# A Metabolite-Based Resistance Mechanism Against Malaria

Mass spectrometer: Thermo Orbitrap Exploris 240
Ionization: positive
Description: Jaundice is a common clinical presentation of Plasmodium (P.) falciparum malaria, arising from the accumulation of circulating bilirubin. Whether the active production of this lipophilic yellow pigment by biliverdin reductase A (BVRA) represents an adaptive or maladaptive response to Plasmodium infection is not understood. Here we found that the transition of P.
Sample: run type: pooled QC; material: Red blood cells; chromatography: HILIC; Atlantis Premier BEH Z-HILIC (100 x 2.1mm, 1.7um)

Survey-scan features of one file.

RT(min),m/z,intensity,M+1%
10.98,348.025,4.5e4,-
10.98,431.027,4.4e4,-
10.98,355.042,4.1e4,-
10.98,517.059,4.1e4,-
11.00,233.161,1.4e5,-
11.00,199.121,4.5e4,-
11.00,246.977,3.7e4,-
11.02,146.165,1.5e5,9
11.02,283.143,6.1e4,-
11.02,272.233,4.1e4,-
11.02,439.179,3.8e4,-
11.03,388.316,5.1e4,-
11.05,216.207,7.3e4,-
11.05,397.205,6.2e4,-
11.05,470.109,3.6e4,-
11.08,238.045,8.9e4,-
11.09,198.052,5.5e4,-
11.14,184.985,4.9e5,-
11.19,170.165,8.1e4,-
11.19,393.339,5.1e4,-
11.25,369.075,1.1e5,-
11.26,130.159,4.0e5,-
11.26,392.151,6.3e4,-
11.28,118.086,3.9e5,-
11.28,375.321,1.4e5,-
11.28,397.219,4.7e4,-
11.28,288.101,4.4e4,-
11.29,194.117,3.7e5,-
11.29,90.055,1.9e5,-
11.29,365.008,7.4e4,-
11.29,368.028,6.9e4,-
11.29,364.010,6.3e4,-
11.31,287.244,4.1e5,15
11.31,346.046,1.8e5,13
11.31,615.173,1.4e5,53
11.31,352.054,1.3e5,13
11.31,172.133,1.1e5,14
11.31,637.156,8.8e4,23
11.31,309.088,7.5e4,-
11.31,409.153,6.0e4,19
11.31,346.037,5.9e4,-
11.31,374.036,4.4e4,-
11.31,179.048,4.3e4,-
11.32,385.992,4.3e4,-
11.32,386.990,4.3e4,-
11.32,659.138,3.9e4,-
11.32,203.223,3.6e4,-
11.34,194.117,3.9e5,-
11.34,76.039,1.7e5,-
11.34,206.653,7.2e4,-
11.34,432.244,3.7e4,-
11.37,184.985,4.9e5,-
11.45,323.144,4.7e4,-
11.46,309.129,1.5e5,14
11.46,156.149,1.4e5,-
11.46,252.107,1.2e5,-
11.46,374.239,5.3e4,-
11.49,179.128,1.4e5,-
11.51,457.168,4.1e5,16
11.51,185.630,6.1e4,-
11.51,288.119,4.2e4,-
11.54,233.655,4.9e4,41
11.56,474.103,2.3e5,14
11.56,179.630,8.2e4,-
11.56,202.227,6.2e4,-
11.57,194.117,3.8e5,-
11.59,708.510,4.4e4,-
11.63,130.159,4.0e5,-
11.68,194.117,3.7e5,-
11.68,375.223,5.4e4,-
11.68,393.339,4.7e4,-
11.69,411.296,1.1e5,26
11.69,370.246,8.1e4,-
11.69,170.117,6.6e4,-
11.69,206.158,3.8e4,-
11.71,72.081,2.2e5,-
11.71,206.650,9.0e4,-
11.71,283.175,4.6e4,-
11.72,90.055,1.9e5,-
11.72,137.045,7.7e4,-
11.72,215.148,5.7e4,-
11.72,322.258,5.2e4,-
11.72,273.253,4.0e4,-
11.74,184.985,5.0e5,8
11.74,167.013,3.5e5,-
11.76,100.112,1.4e5,-
11.76,446.260,1.2e5,31
11.76,482.404,5.6e4,35
11.77,184.180,1.9e5,-
11.77,223.634,8.6e4,24
11.77,306.093,8.3e4,-
11.77,360.362,5.4e4,-
11.77,379.231,5.0e4,-
11.77,143.959,5.0e4,-
11.77,215.125,4.0e4,-
11.79,130.159,4.5e5,-
11.79,358.246,4.2e5,-
11.79,207.155,1.4e5,-
11.79,490.250,1.0e5,-
11.79,118.122,7.0e4,-
11.79,309.129,6.8e4,-
11.79,454.988,4.6e4,-
11.79,457.175,3.8e4,-
11.79,447.971,3.7e4,-
11.80,88.075,2.4e5,-
11.80,132.102,2.3e5,-
11.80,89.313,6.8e4,-
11.80,292.096,6.5e4,-
11.80,349.039,5.6e4,-
11.80,446.000,5.1e4,-
11.80,473.958,4.0e4,-
11.80,191.139,3.8e4,-
11.80,229.154,3.8e4,-
11.82,83.060,2.1e5,-
11.82,393.017,1.6e5,-
11.82,428.027,9.6e4,-
11.82,303.067,9.5e4,-
11.82,199.641,9.0e4,29
11.82,503.180,5.7e4,-
11.82,521.067,5.4e4,-
11.82,97.027,5.0e4,-
11.82,735.047,4.7e4,-
11.83,428.286,2.3e5,16
11.83,357.264,1.9e5,-
11.83,350.051,1.3e5,-
11.83,619.687,8.4e4,73
11.83,446.997,6.6e4,-
11.83,179.133,6.0e4,-
11.83,394.112,4.6e4,-
11.83,179.123,4.1e4,-
11.85,118.086,4.6e5,-
11.85,194.117,4.1e5,-
11.85,719.082,2.0e5,26
11.85,357.236,1.8e5,-
11.85,180.131,1.1e5,-
11.85,179.627,1.1e5,-
11.85,432.056,7.2e4,-
11.85,408.992,6.6e4,-
11.85,538.011,5.5e4,-
11.85,233.066,5.2e4,-
11.85,128.070,5.0e4,-
11.85,132.076,3.7e4,-
11.86,387.010,1.9e5,17
11.86,138.058,1.2e5,-
11.86,88.039,7.1e4,-
11.86,520.037,6.9e4,-
11.86,273.988,6.6e4,-
11.86,232.961,5.9e4,-
11.86,486.104,4.5e4,-
11.86,210.112,4.3e4,-
11.86,754.017,4.0e4,-
11.86,350.101,3.9e4,-
11.86,560.990,3.7e4,-
11.86,319.993,3.7e4,-
11.88,482.091,3.5e5,16
11.88,72.081,2.1e5,-
11.88,619.018,1.7e5,-
11.88,539.008,6.7e4,39
11.88,178.008,4.8e4,-
11.88,741.063,4.8e4,-
11.88,162.112,4.4e4,-
11.89,88.075,2.3e5,-
11.89,287.154,4.5e4,-
11.91,115.123,3.0e5,-
11.91,205.082,9.5e4,-
11.94,336.140,1.9e5,19
11.94,358.122,4.1e4,-
11.96,249.108,2.4e5,12
11.97,619.352,1.4e5,-
11.99,364.117,4.1e4,-
12.02,194.117,4.0e5,-
12.05,189.159,8.5e4,-
12.06,504.123,1.6e5,17
12.06,441.191,5.1e4,-
12.06,156.072,4.6e4,-
12.08,175.144,4.6e5,9
12.08,258.002,1.9e5,-
12.08,274.103,1.1e5,-
12.08,259.997,7.0e4,-
12.08,216.014,4.9e4,-
12.09,178.058,2.8e5,7
12.09,110.071,2.6e5,6
12.09,115.088,1.7e5,-
12.09,254.993,1.5e5,-
12.09,200.040,1.0e5,-
12.09,157.074,9.0e4,-
12.09,203.223,9.0e4,16
12.09,240.029,7.2e4,-
12.09,184.079,6.7e4,-
12.09,526.105,6.6e4,-
12.09,111.055,5.1e4,-
12.09,194.032,4.9e4,-
12.09,264.022,4.5e4,-
12.11,490.250,1.5e5,24
12.11,258.999,1.2e5,-
12.11,161.093,8.5e4,-
12.11,306.129,7.0e4,-
12.12,260.196,6.6e4,-
12.14,606.083,5.0e4,-
12.16,189.153,1.6e5,-
12.16,189.150,3.8e4,-
12.17,167.012,3.5e5,-
12.17,574.094,8.8e4,19
12.19,191.066,6.1e4,-
12.19,482.197,5.2e4,-
12.19,84.081,5.0e4,-
12.20,83.060,1.8e5,-
12.22,73.791,3.3e5,-
12.22,130.086,2.5e5,6
12.22,90.055,2.0e5,-
12.22,708.079,8.1e4,31
12.22,156.079,7.1e4,-
12.23,113.107,2.5e5,-
12.23,76.039,1.9e5,-
12.25,157.080,3.8e5,11
12.25,721.033,1.3e5,-
12.25,664.145,1.3e5,-
12.25,656.882,1.1e5,-
12.25,301.152,6.6e4,-
12.25,241.129,5.8e4,-
12.25,172.071,5.6e4,-
12.25,279.093,5.1e4,-
12.26,425.196,1.3e5,27
12.26,375.198,1.2e5,-
12.26,657.372,1.2e5,90
12.26,383.149,9.8e4,-
12.26,168.069,5.7e4,-
12.26,156.081,5.1e4,-
12.26,198.160,4.7e4,-
12.26,690.570,4.2e4,-
12.26,692.075,4.1e4,-
12.28,184.073,2.3e5,-
12.28,335.063,1.8e5,16
12.28,332.561,1.5e5,27
12.28,239.106,1.5e5,-
12.28,702.071,1.3e5,-
12.28,170.117,1.3e5,-
12.28,292.058,9.6e4,-
12.28,692.575,6.7e4,60
12.28,368.219,5.5e4,-
12.28,132.077,4.4e4,-
12.28,166.030,4.2e4,-
12.28,542.067,4.0e4,-
12.29,195.122,2.8e5,-
12.29,306.129,1.5e5,11
12.29,683.089,1.5e5,56
12.29,720.035,1.2e5,-
12.29,763.032,6.1e4,-
12.29,665.133,5.9e4,-
12.29,764.039,5.5e4,34
12.29,87.091,4.5e4,-
12.29,351.535,4.1e4,-
12.29,247.093,3.9e4,-
12.31,722.032,5.4e4,-
12.32,263.052,1.0e5,-
12.32,253.082,5.8e4,-
12.34,263.082,6.7e4,-
12.34,234.087,3.9e4,-
12.36,522.202,8.6e4,25
12.40,194.117,3.7e5,-
12.40,88.075,2.4e5,-
12.40,300.062,4.7e4,-
12.40,452.133,3.8e4,-
12.42,184.985,4.9e5,-
12.42,364.342,4.6e4,-
12.42,247.178,4.4e4,-
12.43,130.159,3.8e5,-
12.43,586.337,3.3e5,64
12.43,125.986,2.6e5,-
12.43,242.650,4.4e4,-
12.43,242.648,4.3e4,-
12.45,621.855,7.6e4,68
12.45,213.639,4.0e4,-
12.48,205.154,7.3e4,-
12.51,117.138,1.2e5,8
12.53,161.128,4.6e4,-
12.56,274.103,9.1e4,-
12.63,185.988,3.7e4,-
12.65,276.119,2.0e5,12
12.68,191.066,8.0e4,-
12.72,483.936,3.7e4,-
12.74,725.400,5.1e4,-
12.76,167.013,3.9e5,-
12.76,130.159,3.7e5,-
12.76,223.634,4.7e4,-
12.77,263.087,4.7e4,-
12.79,243.157,1.9e5,22
12.79,213.090,6.6e4,-
12.80,241.129,3.7e4,-
12.83,103.123,9.3e4,-
12.86,219.134,5.8e4,-
12.88,244.165,4.0e5,11
12.88,167.012,3.9e5,-
12.88,262.139,4.2e4,-
12.92,129.138,4.5e4,-
12.94,203.223,4.3e4,-
12.95,260.053,5.5e4,-
12.95,221.076,5.0e4,-
12.97,495.101,1.5e5,10
12.97,344.065,6.4e4,-
12.99,194.117,4.1e5,-
12.99,142.026,2.5e5,-
12.99,70.065,9.8e4,-
12.99,189.159,7.2e4,-
13.00,118.086,4.7e5,-
13.00,130.159,3.7e5,-
13.00,88.075,2.3e5,-
13.00,614.346,1.1e5,-
13.02,114.055,6.4e4,-
13.02,80.049,5.1e4,-
13.02,415.036,4.9e4,-
13.03,647.230,6.4e4,-
13.03,252.144,4.3e4,-
13.05,213.074,8.3e4,-
13.05,342.624,7.3e4,50
13.05,292.197,7.0e4,-
13.05,857.567,6.9e4,-
13.05,329.015,6.3e4,-
13.05,506.996,6.3e4,-
13.05,615.015,6.2e4,-
13.05,311.051,5.3e4,-
13.05,426.992,4.9e4,-
13.05,131.162,4.7e4,-
13.05,857.167,4.3e4,-
13.05,503.126,3.6e4,-
13.06,158.092,3.8e5,-
13.06,116.070,3.7e5,7
13.06,180.135,3.5e5,-
13.06,197.101,3.4e5,10
13.06,447.207,2.1e5,13
13.06,157.108,1.9e5,-
13.06,567.165,1.3e5,-
13.06,614.680,1.3e5,-
13.06,355.250,1.2e5,-
13.06,857.367,1.2e5,-
13.06,182.136,1.2e5,-
13.06,427.989,1.1e5,-
13.06,779.609,1.0e5,-
13.06,666.131,8.4e4,-
13.06,621.318,6.2e4,-
13.06,399.238,5.8e4,-
13.06,779.790,5.5e4,-
13.06,779.881,4.9e4,-
13.06,416.213,4.9e4,-
13.06,330.013,4.6e4,-
13.06,371.212,4.5e4,-
13.06,168.123,4.5e4,-
13.06,523.165,4.4e4,-
13.06,179.090,3.7e4,-
13.06,164.112,3.7e4,-
13.06,117.102,3.7e4,-
13.06,447.197,3.6e4,-
13.06,484.276,3.6e4,-
13.06,203.121,3.6e4,-
13.08,295.077,2.7e5,9
13.08,130.097,2.5e5,-
13.08,70.065,2.4e5,-
13.08,76.039,2.0e5,-
13.08,129.113,1.1e5,-
13.08,112.087,1.1e5,-
13.08,779.517,8.0e4,-
13.08,524.968,7.4e4,-
13.08,469.189,7.2e4,-
13.08,604.972,6.6e4,-
13.08,246.181,6.6e4,-
13.08,545.183,6.2e4,-
13.08,409.019,5.5e4,-
13.08,523.341,4.4e4,-
13.08,453.227,3.9e4,-
13.08,758.220,3.6e4,-
13.09,375.223,1.7e5,15
13.09,393.338,8.1e4,-
13.09,852.305,7.8e4,-
13.09,857.267,5.9e4,-
13.09,471.103,4.8e4,-
13.09,504.124,4.4e4,-
13.09,147.931,4.3e4,-
13.09,259.123,3.8e4,-
13.11,127.098,8.2e4,-
13.11,188.115,8.1e4,-
13.11,525.966,7.2e4,-
13.11,779.426,6.6e4,-
13.11,779.699,6.3e4,-
13.12,237.954,1.2e5,-
13.14,238.952,4.3e4,-
13.15,188.957,1.6e5,-
13.15,190.957,1.5e5,-
13.15,482.338,5.5e4,34
13.17,194.117,4.3e5,-
13.17,392.881,1.2e5,-
13.17,218.984,9.8e4,-
13.17,236.957,9.2e4,-
13.17,210.112,4.5e4,-
13.17,149.930,4.2e4,-
13.19,249.071,1.3e5,-
13.19,332.884,9.1e4,-
13.19,293.907,7.8e4,-
13.20,335.931,1.7e5,-
13.20,294.905,1.4e5,-
13.20,414.863,1.2e5,-
